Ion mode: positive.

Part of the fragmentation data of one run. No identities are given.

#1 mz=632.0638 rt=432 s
89.059 : 4; 133.085 : 5; 166.089 : 6; 177.110 : 5; 254.144 : 4
624.735 : 5; 628.914 : 4; 629.415 : 7; 630.400 : 15; 632.058 : 100

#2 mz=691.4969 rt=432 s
89.059 : 1; 166.092 : 1; 647.056 : 1; 655.436 : 1; 688.416 : 1
688.475 : 1; 689.089 : 1; 689.448 : 2; 689.502 : 1; 691.496 : 100

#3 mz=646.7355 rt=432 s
89.060 : 6; 133.085 : 5; 144.077 : 8; 166.089 : 6; 177.112 : 7
643.440 : 7; 643.508 : 6; 644.726 : 6; 645.089 : 12; 646.734 : 100

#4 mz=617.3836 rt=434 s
89.060 : 8; 133.085 : 7; 177.113 : 5; 188.100 : 5; 393.970 : 6
477.988 : 7; 540.008 : 8; 558.016 : 5; 615.728 : 12; 617.383 : 100

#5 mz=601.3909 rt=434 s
89.058 : 55; 133.085 : 55; 144.076 : 21; 166.090 : 36; 177.112 : 59
322.243 : 30; 595.719 : 24; 598.484 : 26; 599.398 : 37; 601.390 : 100

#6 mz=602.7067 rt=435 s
89.061 : 4; 133.085 : 7; 144.076 : 2; 166.088 : 3; 177.112 : 4
188.100 : 4; 595.376 : 3; 600.705 : 2; 601.049 : 7; 602.707 : 100

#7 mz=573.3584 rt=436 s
89.060 : 7; 133.085 : 9; 166.089 : 5; 177.111 : 5; 188.102 : 5
232.128 : 3; 566.029 : 3; 571.350 : 6; 571.695 : 7; 573.355 : 100

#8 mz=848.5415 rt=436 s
89.059 : 2; 133.084 : 2; 177.109 : 1; 283.263 : 5; 284.265 : 1
424.355 : 4; 845.534 : 1; 846.061 : 16; 846.566 : 13; 848.539 : 100

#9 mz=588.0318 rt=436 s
89.058 : 5; 133.085 : 6; 166.090 : 4; 177.109 : 7; 221.139 : 3
584.885 : 5; 585.432 : 4; 586.030 : 4; 586.374 : 6; 588.031 : 100

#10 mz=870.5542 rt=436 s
133.085 : 4; 283.265 : 6; 446.337 : 22; 447.336 : 8; 838.051 : 4
867.551 : 9; 867.603 : 15; 868.077 : 15; 868.577 : 26; 870.552 : 100

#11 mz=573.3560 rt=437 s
89.059 : 10; 133.085 : 5; 166.090 : 6; 177.111 : 6; 188.102 : 6
210.115 : 4; 566.030 : 4; 571.348 : 7; 571.692 : 7; 573.357 : 100

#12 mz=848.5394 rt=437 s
89.058 : 3; 133.086 : 3; 283.263 : 8; 284.269 : 3; 815.535 : 2
845.530 : 2; 846.059 : 15; 846.564 : 17; 846.612 : 7; 848.541 : 100
